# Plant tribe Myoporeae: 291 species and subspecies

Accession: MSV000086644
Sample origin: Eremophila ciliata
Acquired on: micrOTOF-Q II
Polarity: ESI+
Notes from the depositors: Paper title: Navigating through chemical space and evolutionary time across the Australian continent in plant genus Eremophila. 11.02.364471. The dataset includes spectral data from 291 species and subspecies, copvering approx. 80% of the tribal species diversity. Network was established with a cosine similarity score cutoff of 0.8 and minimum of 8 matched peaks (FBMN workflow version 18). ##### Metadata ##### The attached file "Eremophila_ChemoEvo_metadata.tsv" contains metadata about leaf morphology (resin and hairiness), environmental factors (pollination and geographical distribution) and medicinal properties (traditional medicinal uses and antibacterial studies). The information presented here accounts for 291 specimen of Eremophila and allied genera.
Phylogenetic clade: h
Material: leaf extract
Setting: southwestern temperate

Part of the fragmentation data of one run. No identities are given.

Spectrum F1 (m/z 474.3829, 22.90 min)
# <15%
109.101,119.085,121.098,133.102,175.171,221.194
# 15-50%
147.119,201.161,204.183
# >50%
203.180

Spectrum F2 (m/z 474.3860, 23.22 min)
# <15%
121.102,123.114,133.100,163.147,177.160,219.176
# 15-50%
95.085,147.114,204.185
# >50%
203.178

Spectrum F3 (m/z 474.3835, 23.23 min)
# <15%
135.121,147.115,163.152,175.148,201.160,202.167,204.182,219.178
# 15-50%
145.099
# >50%
203.179

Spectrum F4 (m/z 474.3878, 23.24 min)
# <15%
95.085,105.070,109.100,145.096,147.115,163.146,204.182,221.191
# 15-50%
201.164
# >50%
203.178

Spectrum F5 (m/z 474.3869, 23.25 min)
# <15%
95.085,109.101,119.084,161.132,163.149,201.165,204.180,221.187
# 15-50%
147.115
# >50%
203.178

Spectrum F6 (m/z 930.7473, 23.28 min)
# <15%
201.161,219.175,222.190,254.240,476.451
# 15-50%
204.182,221.188,475.392
# >50%
203.179,474.392

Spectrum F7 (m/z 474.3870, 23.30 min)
# <15%
95.085,147.116,161.133,163.147,175.147,177.161,201.162,221.188
# 15-50%
204.181
# >50%
203.178

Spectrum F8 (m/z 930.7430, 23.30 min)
# <15%
201.163,219.173,254.210,254.249,476.399
# 15-50%
204.180,221.186,475.392
# >50%
203.179,474.393

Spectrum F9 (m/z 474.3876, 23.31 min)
# <15%
95.084,105.069,147.116,161.130,163.147,175.150,201.162,221.187
# 15-50%
204.182
# >50%
203.179

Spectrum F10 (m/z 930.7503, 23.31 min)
# <15%
201.160,204.176,219.175,254.211,439.362,476.409
# 15-50%
221.189,475.391
# >50%
203.179,474.390

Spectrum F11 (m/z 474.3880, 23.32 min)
# <15%
95.084,105.069,133.101,161.130,175.148,221.189
# 15-50%
147.116,201.163,204.181
# >50%
203.179

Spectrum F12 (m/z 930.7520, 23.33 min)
# <15%
121.102,163.142,204.181,219.169,221.194,254.216,476.395
# 15-50%
475.394
# >50%
203.177,474.394

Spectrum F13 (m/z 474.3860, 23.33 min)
# <15%
95.084,105.069,133.100,147.116,161.131,163.146,201.162,221.190
# 15-50%
204.183
# >50%
203.179

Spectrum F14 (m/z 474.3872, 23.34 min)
# <15%
95.085,133.100,147.117,161.129,163.150,175.147,201.165,204.182,221.190
# >50%
203.179

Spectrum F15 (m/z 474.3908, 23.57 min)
# 15-50%
93.069,95.085,107.083,121.100,147.115,161.132,191.178,204.181
# >50%
203.181,219.172

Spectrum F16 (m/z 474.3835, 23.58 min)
# 15-50%
93.067,95.085,107.087,109.101,121.100,147.115,161.132,191.180,219.170
# >50%
203.178

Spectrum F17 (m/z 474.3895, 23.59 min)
# 15-50%
93.070,95.086,107.089,109.103,121.104,133.098,147.116,161.134
# >50%
203.179,219.174

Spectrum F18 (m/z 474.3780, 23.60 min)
# <15%
191.181
# 15-50%
93.067,95.102,107.085,109.100,133.102,147.115,161.131,219.174
# >50%
203.182

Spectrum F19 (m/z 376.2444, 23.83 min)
# 15-50%
292.195,302.229
# >50%
209.121,293.182,302.172

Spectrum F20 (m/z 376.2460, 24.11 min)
# 15-50%
293.179
# >50%
292.201,302.180

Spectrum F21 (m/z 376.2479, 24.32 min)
# 15-50%
112.986,275.166
# >50%
293.184,302.184

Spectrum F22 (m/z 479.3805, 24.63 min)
# >50%
93.067,95.084,107.083,109.101,121.105,133.099,135.117,149.130,159.115,203.174

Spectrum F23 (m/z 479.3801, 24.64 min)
# 15-50%
107.087,201.166
# >50%
81.070,95.084,121.104,123.116,135.117,147.115,161.132,203.181

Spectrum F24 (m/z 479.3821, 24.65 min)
# 15-50%
95.084,107.085,109.099,121.099,133.100,135.113,147.116,201.163,277.208
# >50%
479.387

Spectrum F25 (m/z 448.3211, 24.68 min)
# <15%
322.896
# >50%
448.319

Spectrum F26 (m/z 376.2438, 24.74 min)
# 15-50%
83.046,292.199,293.191
# >50%
302.183

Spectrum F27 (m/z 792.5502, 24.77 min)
# <15%
259.216,333.241,337.276,615.493
# 15-50%
261.222,336.268,595.472,614.479
# >50%
335.253,613.478

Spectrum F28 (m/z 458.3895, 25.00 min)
# <15%
95.085,105.069,107.085,123.117,133.096,175.144,204.182,221.188
# 15-50%
147.116
# >50%
203.179

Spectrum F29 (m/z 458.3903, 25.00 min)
# <15%
95.085,121.101,133.098,161.133,163.145,175.146,204.184,221.194
# 15-50%
147.113
# >50%
203.177

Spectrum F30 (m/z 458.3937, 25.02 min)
# <15%
105.071,107.085,109.102,121.100,147.118,161.133,163.148,175.146
# 15-50%
204.181
# >50%
203.178

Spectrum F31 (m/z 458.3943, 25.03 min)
# <15%
93.068,95.085,105.070,121.099,133.100,161.132,204.182,221.190
# 15-50%
147.116
# >50%
203.178

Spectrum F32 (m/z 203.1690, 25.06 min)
# 15-50%
67.053,79.053,91.054,93.070,95.084,107.083,119.085,133.100,147.115
# >50%
105.069

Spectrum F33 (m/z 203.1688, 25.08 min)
# 15-50%
79.054,91.051,93.070,95.086,107.085,109.098,119.084,147.116
# >50%
105.069,133.100

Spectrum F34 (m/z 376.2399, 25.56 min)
# 15-50%
210.106,275.168
# >50%
292.190,293.195,302.180,303.157,303.197

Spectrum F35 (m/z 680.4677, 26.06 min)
# <15%
496.299,551.323,552.305,609.375,664.692,665.451
# 15-50%
607.387,608.380,664.452
# >50%
663.456

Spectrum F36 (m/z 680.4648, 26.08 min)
# <15%
203.178,551.331,608.395,609.479,663.907,664.740,665.481
# 15-50%
607.389,664.450
# >50%
663.449

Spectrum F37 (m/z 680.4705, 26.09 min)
# <15%
217.160,551.319,608.402,609.396,609.462,663.774,665.473
# 15-50%
607.390,664.450
# >50%
663.452

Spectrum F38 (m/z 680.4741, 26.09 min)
# <15%
551.320,552.351,609.393,663.698,665.457,665.509
# 15-50%
607.388,608.381,664.474
# >50%
663.447

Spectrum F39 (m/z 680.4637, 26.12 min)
# <15%
470.870,551.315,552.346,654.938,663.679,665.469
# 15-50%
607.390,608.386
# >50%
663.448,664.454

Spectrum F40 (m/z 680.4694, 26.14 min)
# <15%
551.320,552.333,607.520,663.637,665.442,677.753
# 15-50%
607.383,608.411,664.459
# >50%
663.447
